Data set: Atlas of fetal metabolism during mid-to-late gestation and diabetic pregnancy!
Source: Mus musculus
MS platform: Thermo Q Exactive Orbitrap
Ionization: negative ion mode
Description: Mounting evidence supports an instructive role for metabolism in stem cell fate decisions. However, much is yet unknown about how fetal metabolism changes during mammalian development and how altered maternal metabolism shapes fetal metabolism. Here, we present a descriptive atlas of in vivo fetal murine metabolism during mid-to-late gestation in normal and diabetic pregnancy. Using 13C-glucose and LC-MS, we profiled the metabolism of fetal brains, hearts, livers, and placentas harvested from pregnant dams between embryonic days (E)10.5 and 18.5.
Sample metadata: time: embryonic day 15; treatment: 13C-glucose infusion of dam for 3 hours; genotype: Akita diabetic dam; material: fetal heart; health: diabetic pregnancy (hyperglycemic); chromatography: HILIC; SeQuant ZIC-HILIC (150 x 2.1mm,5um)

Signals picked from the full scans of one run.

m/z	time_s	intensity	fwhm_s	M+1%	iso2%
143.0111	195	1.6e4	93	-	-
261.0432	195	1.4e4	32	-	-
154.0131	198	2.9e4	32	-	-
218.1212	198	1.7e4	29	-	-
186.0395	198	1.2e4	26	-	-
382.2054	198	1.2e4	36	-	-
182.9451	201	3.2e4	29	-	-
258.1453	201	1.5e4	39	-	-
218.0802	201	1.5e4	26	-	-
266.0888	204	5.7e4	42	-	-
136.9899	204	3.7e4	36	-	-
223.0750	204	2.5e4	35	-	-
239.0159	204	2.1e4	29	-	-
359.0293	204	1.6e4	45	-	-
225.0868	204	1.4e4	81	-	-
277.1397	204	1.3e4	26	-	-
436.1131	207	4.6e4	32	-	-
182.0450	207	3.8e4	42	-	-
163.0702	207	3.3e4	42	-	-
293.1347	207	3.2e4	39	-	-
487.2214	207	1.9e4	55	-	-
438.1101	207	1.6e4	20	-	-
198.0761	207	1.4e4	61	-	-
116.9056	207	1.3e4	49	-	-
297.9164	207	1.3e4	52	-	-
288.0708	207	1.2e4	20	-	-
212.0012	211	1.5e5	23	-	-
429.1898	211	1.2e5	49	-	-
132.0110	211	3.8e4	32	-	-
139.0134	211	2.9e4	36	-	-
256.0584	211	2.8e4	49	-	-
256.0931	211	2.4e4	32	-	-
407.1454	211	1.7e4	42	-	-
164.9538	211	1.4e4	81	-	-
90.0174	214	7.4e4	36	-	-
103.0022	214	6.5e4	52	-	-
218.1387	214	5.4e4	52	-	-
218.0937	214	4.4e4	52	-	-
259.0136	214	4.4e4	49	-	-
200.0015	214	3.9e4	32	-	-
254.0793	214	2.7e4	49	-	-
485.1989	214	2.1e4	32	-	-
218.1873	214	2.1e4	26	-	-
218.0161	214	2.0e4	26	-	-
218.0881	214	1.9e4	26	-	-
219.1002	214	1.8e4	42	-	-
270.1452	214	1.8e4	55	-	-
346.0486	214	1.8e4	36	-	-
244.1293	214	1.7e4	42	-	-
218.0581	214	1.7e4	39	-	-
278.0405	214	1.5e4	36	-	-
185.0262	214	1.5e4	19	-	-
257.0772	214	1.4e4	32	-	-
132.9280	214	1.3e4	71	-	-
344.0581	214	1.2e4	16	-	-
291.1993	214	1.1e4	42	-	-
88.0026	214	9.2e3	23	-	-
73.0281	217	2.0e5	39	-	-
392.0675	217	1.6e5	49	15	-
281.0982	217	1.3e5	52	-	-
400.0531	217	8.7e4	45	18	-
262.0665	217	6.4e4	52	-	-
451.1719	217	4.7e4	55	-	-
163.0169	217	4.4e4	32	-	-
184.9521	217	2.4e4	29	-	-
445.1984	217	2.2e4	32	-	-
215.0665	217	2.0e4	52	-	-
185.0111	217	1.5e4	19	-	-
99.0073	217	1.4e4	16	-	-
236.1727	217	1.3e4	71	-	-
269.0789	217	1.1e4	19	-	-
462.1903	220	1.4e5	62	21	-
322.0761	220	9.6e4	49	-	-
218.0675	220	6.4e4	42	-	-
88.0389	220	6.0e4	55	-	-
298.9126	220	4.5e4	129	-	-
194.0483	220	3.8e4	23	-	-
184.9316	220	3.4e4	108	-	-
459.1947	220	3.0e4	42	-	-
177.0755	220	2.7e4	84	-	-
309.1117	220	2.5e4	58	-	-
321.0798	220	2.5e4	49	-	-
197.9567	220	2.4e4	144	-	-
410.0408	220	2.4e4	125	-	-
470.0074	220	2.3e4	113	-	-
430.1933	220	2.3e4	52	-	-
399.0568	220	2.2e4	39	-	-
218.1166	220	1.8e4	39	-	-
422.0351	220	1.5e4	32	-	-
165.0545	220	1.4e4	32	-	-
640.2774	220	1.2e4	32	-	-
184.9365	220	1.2e4	23	-	-
173.1171	220	1.0e4	26	-	-
344.1107	220	1.0e4	19	-	-
71.0484	220	9.9e3	23	-	-
198.9531	224	8.3e4	185	-	-
218.0915	224	5.8e4	52	-	-
71.0124	224	5.5e4	68	-	-
124.9994	224	5.1e4	32	-	-
144.0287	224	4.6e4	45	-	-
